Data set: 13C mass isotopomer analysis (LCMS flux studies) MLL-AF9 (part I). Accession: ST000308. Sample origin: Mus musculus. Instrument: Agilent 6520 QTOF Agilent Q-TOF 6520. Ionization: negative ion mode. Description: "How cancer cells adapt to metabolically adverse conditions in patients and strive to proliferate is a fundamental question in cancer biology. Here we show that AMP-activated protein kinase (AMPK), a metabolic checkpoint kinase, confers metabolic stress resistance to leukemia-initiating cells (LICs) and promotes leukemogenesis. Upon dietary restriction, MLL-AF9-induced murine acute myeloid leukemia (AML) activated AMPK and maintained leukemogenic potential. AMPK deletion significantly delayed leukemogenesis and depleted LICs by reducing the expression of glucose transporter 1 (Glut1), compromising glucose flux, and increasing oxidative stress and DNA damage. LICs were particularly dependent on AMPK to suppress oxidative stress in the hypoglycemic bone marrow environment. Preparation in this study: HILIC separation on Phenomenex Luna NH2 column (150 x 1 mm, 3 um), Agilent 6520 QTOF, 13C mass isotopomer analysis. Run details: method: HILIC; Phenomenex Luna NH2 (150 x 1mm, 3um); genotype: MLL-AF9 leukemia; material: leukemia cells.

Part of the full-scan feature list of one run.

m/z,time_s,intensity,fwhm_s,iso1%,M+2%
805.986,412,1.3e4,4,-,-
267.072,413,6.7e4,48,-,-
268.075,416,1.1e4,46,-,-
805.987,417,2.0e4,4,-,-
805.987,422,1.2e4,4,-,-
597.528,427,1.6e4,49,-,-
130.050,430,4.9e4,51,8,1
596.524,430,3.9e4,50,-,-
536.503,430,1.3e4,48,42,12
190.053,434,1.3e4,12,13,11
599.501,435,8.4e3,60,44,-
572.481,436,4.1e5,59,37,39
166.017,440,1.4e4,14,-,-
752.538,440,1.3e4,92,48,48
802.576,441,1.4e4,133,49,-
826.594,443,8.8e3,52,-,-
828.588,447,6.0e3,130,49,-
805.985,450,7.7e3,7,-,-
180.065,454,2.9e4,36,-,-
805.987,457,9.9e3,4,-,-
909.551,465,7.7e3,65,-,-
316.115,465,6.7e3,43,-,-
676.455,470,6.1e3,46,59,57
499.049,472,2.1e4,18,16,-
749.080,472,6.2e3,14,23,33
249.019,473,3.0e4,23,8,9
271.003,473,3.0e4,29,-,-
381.109,473,2.4e4,30,14,8
521.032,473,8.0e3,23,-,-
810.521,473,6.1e3,63,-,-
124.007,475,7.5e5,27,3,5
885.550,475,1.2e5,66,52,-
835.534,475,6.7e4,59,49,-
809.518,476,1.2e4,61,-,-
837.542,478,1.2e4,57,-,-
805.987,479,1.1e4,4,-,-
867.589,480,8.7e3,31,56,-
887.558,483,2.3e4,132,-,-
862.554,484,3.6e4,50,36,-
776.561,484,1.8e4,67,35,-
845.644,484,9.5e3,54,-,-
805.986,488,1.4e4,4,16,-
861.550,490,7.4e4,49,-,-
775.549,490,3.3e4,42,-,-
242.079,490,2.0e4,50,10,3
844.642,491,1.7e4,56,-,-
292.071,492,1.8e4,35,12,33
629.490,495,8.3e3,40,-,-
806.530,497,7.6e3,16,-,-
738.507,500,1.6e4,136,-,-
804.568,501,1.4e4,66,-,-
746.513,502,8.5e3,160,-,-
846.642,503,9.2e3,57,-,-
739.511,503,7.6e3,131,-,-
778.552,505,3.5e4,51,48,48
367.243,506,6.6e3,87,29,42
764.529,507,8.5e3,158,-,-
782.503,507,8.2e3,58,43,-
320.124,508,1.6e4,6,17,-
805.569,508,6.8e3,65,-,-
300.038,510,1.4e5,7,10,7
983.569,510,1.0e4,6,66,47
959.566,510,6.1e3,6,60,34
115.021,524,7.2e3,23,-,-
187.041,525,9.8e4,23,-,-
189.048,525,4.6e4,22,12,-
221.011,525,2.7e4,20,16,-
186.045,525,2.3e4,23,-,-
188.048,526,2.0e4,23,-,-
118.050,527,1.7e4,33,-,-
223.018,527,1.3e4,20,-,-
216.068,528,6.4e3,21,-,-
191.055,528,5.9e3,22,-,-
577.498,541,2.0e4,98,58,27
580.513,542,9.2e3,92,52,-
575.499,543,4.7e4,106,-,-
888.601,545,9.2e3,48,-,-
582.520,546,6.1e3,98,53,-
576.496,547,5.4e4,101,-,-
732.481,548,1.0e4,79,-,-
127.050,555,7.2e4,29,-,-
758.497,555,1.6e4,86,-,-
109.040,555,6.6e3,30,-,-
145.061,556,8.0e5,29,6,1
805.986,556,7.8e3,4,21,-
203.019,558,1.6e4,34,9,40
759.500,558,7.4e3,84,-,-
524.298,560,5.9e4,13,26,6
218.102,567,3.1e4,39,-,-
805.985,568,1.1e4,4,-,-
888.597,571,6.9e3,34,-,-
805.985,572,1.8e4,4,-,-
119.035,572,6.4e3,38,-,-
128.034,574,1.9e5,41,-,-
129.038,578,1.3e4,38,-,-
838.398,579,1.6e4,54,47,-
805.985,580,1.0e4,8,-,-
496.266,581,6.4e3,14,31,-
178.050,586,6.3e3,35,13,-
114.020,592,1.9e4,21,-,-
113.035,593,2.8e4,21,-,-
131.045,595,1.4e5,22,5,1
187.071,607,1.7e4,56,10,-
146.046,607,7.6e3,35,-,-
192.033,615,2.1e4,43,-,-
154.061,615,1.9e4,39,11,-
740.521,615,5.9e3,150,-,-
217.082,616,2.1e4,51,13,22
635.208,618,7.7e3,384,-,-
203.066,620,9.9e3,53,-,-
768.531,631,7.3e3,111,46,46
214.047,633,6.6e4,19,8,2
795.550,636,1.1e4,100,-,-
325.032,636,1.0e4,135,-,-
521.107,636,8.9e3,175,-,-
818.600,637,1.9e4,190,-,-
135.029,637,1.5e4,67,-,-
247.040,640,1.3e4,188,-,-
796.546,640,1.0e4,98,-,-
714.507,641,1.1e4,152,-,-
520.110,643,7.1e3,156,-,-
820.601,645,7.4e3,121,-,-
794.548,646,2.2e4,94,-,-
519.109,646,1.7e4,178,-,-
722.512,648,1.0e4,254,-,-
255.158,650,1.1e4,24,18,-
249.032,653,7.5e3,139,-,-
819.604,655,9.5e3,189,-,-
245.042,680,1.3e4,18,9,-
266.803,684,6.2e3,52,-,-
116.971,688,8.1e3,49,-,-
268.800,689,9.5e3,52,-,-
141.016,690,5.9e4,52,-,-
59.014,690,1.6e4,52,-,-
92.927,690,6.7e3,61,-,-
270.796,691,6.5e3,53,-,-
151.025,703,8.1e4,24,8,-
245.042,711,5.6e4,8,8,-
195.050,715,4.8e4,8,10,2
299.024,716,6.0e3,9,-,-
308.098,727,4.4e4,9,12,14
309.100,727,6.3e3,9,-,-
290.087,733,2.8e4,8,14,3
326.063,733,1.0e4,7,-,-
258.920,741,1.1e4,125,-,-
287.051,749,3.2e4,9,-,-
111.019,749,1.3e4,9,9,-
283.067,750,8.4e3,7,17,-
267.071,753,8.8e3,8,-,-
193.034,757,8.6e3,8,-,-
167.019,764,6.4e4,8,8,1
173.103,769,3.4e4,50,-,-
333.059,771,1.0e4,8,-,-
131.081,771,7.8e3,43,-,-
208.933,771,7.2e3,62,-,-
232.923,775,8.3e3,21,-,-
189.987,782,1.5e4,8,-,-
154.010,782,1.1e4,7,-,-
211.969,782,6.2e3,8,-,-
309.030,782,5.8e3,6,-,-
132.029,783,3.6e5,8,5,4
287.048,783,5.1e4,6,12,-
115.003,783,2.1e4,9,-,-
114.018,783,8.2e3,9,-,-
88.040,784,8.9e3,8,6,-
301.064,786,3.7e4,7,13,-
323.046,786,7.6e3,7,22,-
146.045,791,1.0e6,10,6,5
128.034,791,1.4e5,10,8,5
315.080,791,9.2e4,8,13,11
168.026,791,3.4e4,13,7,6
204.003,791,3.4e4,14,-,-
337.061,791,2.2e4,10,14,13
206.002,792,1.4e4,14,12,6
102.055,792,1.0e4,11,-,-
359.043,792,9.8e3,10,14,11
225.985,792,8.1e3,15,-,-
442.133,801,6.5e3,63,-,-
540.052,806,3.8e4,9,25,10
720.060,806,7.7e3,9,30,46
541.053,807,9.2e3,7,42,19
662.100,807,7.8e3,9,29,13
487.098,807,6.8e3,8,22,-
523.075,808,3.0e4,8,17,37
545.058,808,7.7e3,8,20,-
473.082,808,6.4e3,8,21,-
428.024,808,6.3e3,8,15,-
443.129,817,9.0e3,63,-,-
519.108,818,9.2e3,55,-,-
441.131,821,1.8e4,63,-,-
903.463,821,9.8e3,22,86,-
325.030,822,6.7e3,63,-,-
247.040,825,8.8e3,65,-,-
208.933,841,1.0e4,61,-,-
258.920,841,1.0e4,90,23,-
616.234,841,9.2e3,120,31,39
232.923,843,1.3e4,61,-,-
634.245,843,6.8e3,108,-,-
249.049,845,1.3e4,16,15,9
445.051,847,4.8e4,8,16,4
